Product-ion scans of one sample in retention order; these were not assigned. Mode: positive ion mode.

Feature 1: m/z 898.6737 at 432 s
105.035  45, 105.072  45, 163.077  43, 177.110  43, 223.132  47,
245.139  47, 257.156  47, 261.038  43, 295.152  49, 406.008  45,
428.222  41, 435.224  45, 471.220  45, 473.285  43, 504.278  55,
507.283  47, 556.995  47, 583.241  47, 606.218  41, 616.255  47,
703.485  53, 723.527  49, 855.103  45, 860.553  43, 876.744  51,
894.644  49, 895.665  100, 896.673  71

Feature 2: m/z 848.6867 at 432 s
133.086  55, 161.118  12, 177.112  33, 178.115  11, 221.137  20,
222.143  10, 265.161  8, 285.281  19, 286.288  9, 329.306  23,
330.307  9, 353.222  11, 367.316  8, 397.237  13, 501.999  9,
506.352  10, 548.376  11, 573.359  10, 635.386  13, 644.729  7,
700.851  9, 743.543  11, 831.603  100, 832.602  53, 833.618  22,
845.520  8, 846.525  10

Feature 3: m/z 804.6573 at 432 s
107.072  6, 113.060  7, 127.149  6, 133.088  21, 177.112  22,
197.231  6, 201.106  6, 221.135  16, 285.281  10, 353.220  14,
417.356  8, 441.264  8, 447.958  7, 461.315  7, 495.375  6,
503.323  6, 573.344  6, 575.092  7, 591.354  9, 603.347  6,
612.495  6, 634.141  6, 751.482  6, 757.819  6, 787.579  100,
788.583  49, 789.588  20, 802.555  6

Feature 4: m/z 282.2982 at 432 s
95.085  23, 100.078  22, 107.085  23, 109.101  25, 111.116  27,
114.091  37, 121.102  15, 128.108  25, 133.068  14, 135.118  14,
139.114  29, 142.123  19, 149.133  46, 153.127  33, 156.140  30,
163.144  30, 165.164  21, 167.147  25, 177.160  14, 195.168  19,
212.201  31, 226.218  21, 243.232  26, 247.243  100, 248.244  38,
265.255  94, 266.256  39, 279.911  15

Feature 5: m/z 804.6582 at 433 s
117.093  8, 127.150  5, 131.072  5, 133.087  17, 141.165  5,
161.118  7, 177.113  17, 178.115  5, 197.229  5, 221.141  5,
241.254  10, 265.163  6, 285.278  20, 307.265  5, 309.191  8,
329.304  7, 330.319  4, 337.103  6, 353.222  6, 354.223  5,
371.225  8, 373.331  4, 397.245  9, 441.262  7, 547.402  9,
787.575  100, 788.578  37, 789.585  7

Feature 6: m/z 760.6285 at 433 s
99.119  5, 117.092  13, 133.086  26, 141.166  5, 161.120  9,
177.111  16, 221.140  12, 241.252  7, 265.162  13, 283.263  4,
285.278  11, 286.285  5, 309.184  8, 329.304  17, 330.319  5,
353.217  8, 397.252  6, 417.356  6, 427.213  8, 485.999  5,
526.314  4, 655.491  6, 699.545  6, 743.550  100, 744.557  41,
745.560  8, 746.596  9, 757.459  6

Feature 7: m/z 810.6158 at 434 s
142.165  20, 149.089  19, 151.077  20, 209.076  17, 213.149  17,
217.150  18, 247.959  25, 283.208  17, 323.196  18, 325.240  17,
328.054  17, 337.106  23, 353.259  22, 378.020  17, 399.282  17,
415.190  19, 437.325  24, 485.276  18, 488.356  18, 609.119  22,
658.957  18, 685.300  18, 789.580  20, 797.161  18, 806.607  96,
807.618  100, 808.229  18, 808.612  19

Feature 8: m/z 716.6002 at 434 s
111.117  4, 117.090  5, 133.086  15, 141.127  4, 162.124  4,
177.116  7, 221.138  15, 239.151  5, 241.253  7, 265.167  6,
285.279  12, 309.194  15, 329.303  19, 330.304  4, 353.213  6,
371.230  6, 397.238  6, 422.256  4, 485.299  5, 503.314  5,
504.316  5, 655.500  5, 699.526  100, 700.531  50, 701.530  10,
702.539  6

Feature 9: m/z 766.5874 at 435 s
134.091  21, 141.117  21, 179.116  22, 192.102  21, 231.135  22,
270.149  21, 283.261  21, 294.827  29, 303.129  28, 311.673  22,
323.003  23, 337.103  36, 389.227  22, 427.202  31, 433.309  23,
449.304  94, 463.299  23, 525.372  21, 568.091  24, 634.376  22,
711.783  22, 746.556  39, 762.582  100, 762.967  25, 763.588  80,
764.595  26, 764.928  23, 765.017  31

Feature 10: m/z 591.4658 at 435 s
411.363  100, 412.366  26, 429.371  11

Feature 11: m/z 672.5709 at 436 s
117.089  5, 125.131  4, 133.085  10, 163.074  8, 177.112  16,
221.139  7, 265.165  8, 285.278  15, 286.282  8, 309.189  11,
329.306  16, 353.219  8, 354.226  5, 365.131  4, 459.280  9,
460.278  5, 479.396  8, 567.446  9, 611.472  4, 655.500  100,
656.506  37, 657.506  10

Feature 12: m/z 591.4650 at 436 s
109.100  6, 125.131  6, 141.117  6, 145.098  5, 149.128  6,
161.136  7, 169.101  7, 197.132  6, 225.144  5, 226.112  7,
249.134  6, 294.766  7, 310.309  5, 315.144  7, 349.149  8,
362.171  7, 377.661  6, 411.363  100, 412.365  29, 413.374  11,
429.371  12, 430.374  9, 500.362  6, 545.391  6, 550.394  7,
553.425  6, 572.417  8, 589.424  11

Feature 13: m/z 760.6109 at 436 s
105.070  59, 117.093  56, 133.084  54, 134.089  54, 168.092  54,
275.208  59, 279.124  49, 291.223  54, 295.125  54, 297.188  51,
365.128  88, 397.262  88, 399.894  51, 434.063  56, 447.281  59,
449.311  49, 450.305  51, 451.307  61, 508.323  61, 517.314  49,
542.771  54, 678.471  51, 710.436  54, 711.995  78, 728.370  54,
743.555  100, 751.413  54, 758.571  54

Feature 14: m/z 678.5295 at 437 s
337.105  55, 338.109  11, 339.119  5, 365.136  100, 366.138  19,
367.143  5, 657.512  6, 674.535  6, 675.532  12, 676.531  4

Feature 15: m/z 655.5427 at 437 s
111.117  11, 113.022  11, 133.086  100, 134.088  18, 135.094  15,
175.096  17, 177.112  60, 178.112  17, 221.137  37, 241.252  14,
265.169  12, 269.247  15, 285.279  63, 286.276  17, 309.190  16,
329.305  20, 330.311  14, 337.104  38, 338.104  14, 339.106  13,
353.211  12, 365.132  14, 371.233  17, 415.254  26, 459.278  44,
460.285  14, 611.466  13, 639.432  12

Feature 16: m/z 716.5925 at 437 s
115.114  23, 125.129  26, 131.085  35, 133.088  58, 156.111  39,
177.113  23, 179.132  24, 199.065  21, 205.079  21, 272.116  21,
283.178  34, 290.721  26, 293.780  23, 338.188  21, 354.233  23,
361.082  28, 397.215  21, 399.282  22, 423.235  21, 432.152  24,
447.239  22, 501.813  24, 568.475  25, 655.624  23, 694.209  23,
699.528  57, 700.516  100, 701.527  41

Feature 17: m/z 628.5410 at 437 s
133.087  15, 177.113  15, 221.139  9, 241.253  7, 242.255  5,
265.166  6, 285.277  14, 309.186  4, 329.306  14, 330.317  4,
353.219  5, 415.252  16, 416.258  8, 611.475  100, 612.476  36,
613.486  12

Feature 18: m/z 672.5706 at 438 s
133.086  14, 135.094  6, 138.110  6, 163.074  9, 177.109  17,
178.111  5, 195.110  6, 203.130  5, 209.145  5, 221.135  22,
227.136  5, 265.165  14, 285.279  11, 309.194  7, 311.291  5,
329.303  16, 330.312  7, 337.098  5, 343.165  5, 373.329  6,
435.367  10, 459.279  10, 480.397  5, 523.425  9, 618.459  5,
638.490  7, 655.499  100, 656.498  29

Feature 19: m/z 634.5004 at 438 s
133.109  23, 177.108  18, 180.119  20, 267.180  20, 277.081  21,
291.152  18, 294.695  20, 305.151  19, 326.209  24, 334.153  18,
351.293  18, 365.131  39, 383.164  19, 461.768  20, 505.315  20,
509.018  18, 574.321  19, 614.482  26, 624.133  19, 630.512  33,
631.511  100

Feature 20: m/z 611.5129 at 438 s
128.154  14, 131.072  17, 133.086  100, 141.108  11, 141.166  16,
177.110  61, 178.118  17, 221.140  22, 241.250  14, 265.164  13,
269.249  11, 270.250  14, 283.181  11, 285.276  19, 286.280  15,
295.142  11, 329.305  40, 330.310  13, 353.210  13, 355.228  11,
365.145  17, 397.256  12, 415.254  36, 416.264  19, 441.205  12,
461.384  13, 479.392  13, 523.420  25

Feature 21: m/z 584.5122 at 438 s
133.085  15, 177.112  11, 178.114  4, 221.140  6, 241.252  6,
265.165  6, 285.279  12, 286.281  6, 329.303  14, 330.311  4,
371.229  17, 372.232  6, 523.417  10, 567.447  100, 568.452  40,
569.449  7

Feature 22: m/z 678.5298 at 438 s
337.105  60, 338.108  15, 365.136  100, 366.139  30, 367.139  5

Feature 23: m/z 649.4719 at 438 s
105.037  7, 111.013  5, 164.077  4, 221.111  5, 241.208  4,
242.003  4, 245.224  4, 265.111  5, 279.097  6, 303.237  5,
307.261  7, 335.263  5, 337.105  100, 338.108  18, 339.120  7,
344.071  5, 362.285  5, 365.136  7, 401.223  5, 407.279  6,
417.299  6, 538.315  5, 550.754  5, 633.453  6, 641.915  5,
647.387  7, 647.432  8, 647.891  6

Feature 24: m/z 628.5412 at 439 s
111.119  5, 117.091  5, 131.069  5, 133.086  22, 161.117  4,
177.112  24, 221.138  13, 265.164  7, 270.276  4, 285.279  7,
327.255  5, 329.309  12, 330.310  4, 415.254  8, 416.259  6,
479.395  5, 567.445  4, 568.447  5, 611.472  100, 612.478  37

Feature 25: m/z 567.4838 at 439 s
105.039  13, 111.113  14, 117.090  13, 133.087  100, 149.130  14,
161.122  29, 177.113  67, 179.113  14, 197.225  18, 221.137  62,
222.142  24, 229.084  14, 241.255  30, 242.262  14, 249.167  14,
269.246  18, 283.168  27, 285.280  89, 286.288  24, 299.193  15,
329.302  63, 330.312  23, 340.170  14, 371.226  76, 372.221  23,
380.677  16, 410.741  14, 523.415  18

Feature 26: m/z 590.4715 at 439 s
109.104  22, 123.113  21, 135.115  24, 197.223  25, 204.081  27,
233.082  100, 239.104  22, 246.149  22, 261.121  23, 265.205  24,
307.211  29, 309.197  24, 366.147  23, 385.288  22, 393.195  23,
411.364  33, 438.211  22, 447.306  23, 452.028  24, 489.341  23,
521.401  23, 538.315  26, 568.855  23, 570.454  26, 571.440  37,
587.481  41, 588.486  40, 588.709  23

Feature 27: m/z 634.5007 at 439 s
107.083  72, 108.085  59, 124.050  66, 129.076  66, 133.089  66,
141.115  69, 147.117  63, 159.116  69, 179.111  59, 183.114  78,
221.135  66, 233.192  81, 261.173  66, 283.270  66, 293.178  63,
324.674  84, 335.208  66, 337.102  69, 364.248  66, 382.199  72,
389.279  88, 429.362  66, 495.283  69, 545.805  78, 580.465  75,
587.421  69, 588.390  66, 632.433  100

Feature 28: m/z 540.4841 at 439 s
133.086  6, 177.114  10, 265.164  5, 285.280  12, 286.281  4,
327.201  21, 329.306  6, 435.369  4, 523.421  100, 524.425  27,
525.429  10

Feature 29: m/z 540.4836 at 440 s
133.086  14, 177.113  12, 221.139  7, 285.279  13, 327.202  18,
329.307  9, 523.421  100, 524.424  34, 525.426  6

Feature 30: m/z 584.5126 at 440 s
133.087  19, 177.111  11, 221.137  9, 265.160  5, 285.279  16,
286.281  5, 309.189  5, 329.306  10, 371.226  23, 391.337  4,
523.413  5, 567.446  100, 568.449  44, 569.451  5

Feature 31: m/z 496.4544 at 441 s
133.085  11, 177.112  8, 283.176  28, 284.176  4, 285.279  12,
329.305  6, 479.394  100, 480.397  23, 481.401  5

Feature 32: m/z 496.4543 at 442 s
133.086  12, 177.113  9, 283.176  19, 285.279  8, 329.306  4,
479.395  100, 480.397  23, 481.400  5

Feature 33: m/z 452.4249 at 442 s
133.086  23, 177.113  12, 221.137  5, 239.150  34, 285.280  10,
329.303  5, 435.368  100, 436.371  21, 437.374  6

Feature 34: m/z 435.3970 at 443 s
93.071  6, 111.117  10, 119.086  6, 125.095  6, 133.086  69,
134.092  7, 141.160  9, 141.959  6, 151.095  9, 159.083  6,
159.119  6, 177.113  23, 195.121  16, 197.225  9, 198.232  6,
221.138  12, 239.150  100, 241.254  16, 247.166  10, 280.168  6,
285.282  17, 317.293  7, 329.304  6, 333.303  10, 337.224  6,
391.348  9, 415.757  7, 421.328  6

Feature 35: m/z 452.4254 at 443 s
133.086  25, 177.113  8, 239.149  25, 285.277  9, 435.368  100,
436.372  31

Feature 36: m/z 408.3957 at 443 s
133.085  13, 177.112  10, 195.123  43, 197.226  5, 285.278  7,
391.342  100, 392.345  30, 393.350  4

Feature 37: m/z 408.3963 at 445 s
107.071  4, 133.086  14, 177.111  6, 195.123  31, 391.342  100,
392.345  20, 393.345  6

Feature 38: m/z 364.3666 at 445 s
133.085  32, 141.163  5, 151.096  100, 152.101  5, 197.224  8,
285.282  4, 347.315  81, 348.319  28

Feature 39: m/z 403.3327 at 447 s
91.051  8, 101.057  8, 105.070  8, 113.062  9, 115.853  7,
121.057  6, 121.098  6, 147.120  8, 157.098  7, 163.072  7,
171.085  8, 171.138  100, 172.141  14, 213.044  7, 215.054  8,
219.173  6, 220.081  7, 280.141  8, 295.108  7, 303.227  6,
382.426  7, 383.358  8, 383.415  10, 387.254  6, 401.321  5,
401.353  13, 401.405  6

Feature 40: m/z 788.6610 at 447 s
101.093  24, 115.112  20, 117.091  23, 118.094  21, 121.103  23,
146.075  24, 173.153  100, 221.136  21, 231.200  37, 232.200  24,
289.232  20, 290.237  35, 305.179  22, 339.228  22, 347.267  20,
365.133  21, 392.285  20, 402.846  22, 425.269  20, 443.320  23,
475.389  20, 477.329  24, 603.421  21, 702.642  24, 771.585  70,
772.587  22, 785.606  29, 786.447  28

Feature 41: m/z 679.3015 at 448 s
337.104  65, 338.112  11, 365.136  100, 366.139  21

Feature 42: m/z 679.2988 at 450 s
337.105  42, 338.108  14, 365.136  100, 366.139  20, 367.147  8

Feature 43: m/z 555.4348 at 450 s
102.065  7, 133.090  10, 153.129  10, 208.145  7, 219.102  7,
225.073  7, 243.092  7, 261.102  12, 265.169  7, 283.157  7,
286.200  7, 303.684  7, 309.279  100, 309.331  12, 310.282  13,
320.215  8, 333.187  7, 335.294  11, 394.217  8, 501.367  7,
538.348  7, 543.374  7, 546.884  41, 547.387  39, 547.884  7,
548.377  10, 549.359  23, 553.318  9

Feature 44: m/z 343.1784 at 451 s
105.033  36, 106.038  6, 107.041  4, 163.076  100, 164.078  24,
165.128  5, 227.019  5, 242.191  4, 256.153  5, 271.081  4,
279.237  6, 296.304  5, 301.140  5, 305.214  4, 323.167  5,
326.169  8, 341.234  5, 341.269  6

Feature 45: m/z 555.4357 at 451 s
95.011  8, 113.062  8, 121.107  8, 133.087  12, 174.995  8,
177.112  10, 193.132  8, 215.130  8, 258.142  8, 264.001  8,
301.146  13, 309.277  100, 310.180  10, 310.284  13, 349.193  8,
499.344  10, 521.374  11, 523.428  8, 546.882  32, 547.377  28,
547.886  8, 548.394  9, 549.360  13, 549.859  14, 550.368  9,
553.266  10, 553.371  10, 553.730  8

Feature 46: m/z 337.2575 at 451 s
123.111  49, 124.991  51, 182.109  51, 185.048  59, 231.135  61,
237.185  100, 281.217  49, 298.104  51, 298.179  49, 319.280  56,
333.663  59

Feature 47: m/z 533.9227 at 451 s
101.061  9, 109.106  11, 133.089  11, 155.099  6, 162.137  7,
165.164  7, 177.113  10, 265.253  10, 277.224  9, 309.279  100,
310.281  41, 374.746  7, 393.207  10, 436.375  8, 452.392  12,
453.403  8, 457.351  18, 499.402  11, 504.261  7, 524.868  19,
525.372  23, 525.871  14, 527.348  11, 527.848  10, 528.836  7,
530.868  7, 531.361  11, 532.308  7

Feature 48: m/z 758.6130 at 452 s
117.095  9, 178.112  9, 187.918  11, 213.163  11, 225.255  9,
241.079  9, 254.149  9, 265.165  10, 283.264  100, 284.212  9,
284.262  38, 285.275  18, 314.318  10, 327.284  9, 365.130  26,
419.027  9, 434.067  9, 435.228  9, 441.246  9, 475.272  9,
477.281  9, 504.399  9, 741.547  19, 749.518  11, 749.994  10,
750.405  12, 756.041  12, 756.537  16

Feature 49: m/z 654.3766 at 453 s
123.122  11, 141.075  9, 144.078  11, 148.120  10, 163.012  8,
163.078  9, 187.015  9, 252.159  9, 261.109  10, 275.169  9,
305.068  9, 311.147  10, 337.025  26, 337.105  100, 338.030  16,
338.110  69, 343.294  9, 357.201  10, 378.229  10, 394.087  9,
413.049  8, 468.324  8, 499.295  8, 607.795  10, 637.307  57,
638.308  31, 639.311  10, 651.507  9

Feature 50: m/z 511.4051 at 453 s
95.086  11, 121.072  11, 133.087  12, 173.098  11, 174.073  13,
199.028  11, 218.100  11, 232.125  12, 239.236  11, 265.030  11,
267.183  11, 295.046  11, 303.109  12, 309.280  100, 435.362  34,
476.383  11, 479.856  11, 491.304  19, 492.337  14, 502.862  50,
503.360  26, 503.852  18, 504.337  12, 504.368  13, 505.342  39,
505.840  13, 506.350  12, 509.349  14

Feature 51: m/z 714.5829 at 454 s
129.058  5, 161.136  5, 175.095  6, 177.110  5, 192.105  6,
210.123  5, 247.136  6, 255.227  6, 265.164  6, 283.263  100,
284.267  23, 306.705  7, 343.205  5, 353.229  6, 366.220  6,
403.085  6, 408.311  6, 450.389  7, 477.286  5, 548.814  5,
697.504  17, 698.549  6, 703.221  5, 703.422  5, 705.453  6,
711.503  13, 711.582  6, 712.556  6

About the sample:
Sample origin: Homo sapiens
MS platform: maXis
Material: skin swab
Dataset: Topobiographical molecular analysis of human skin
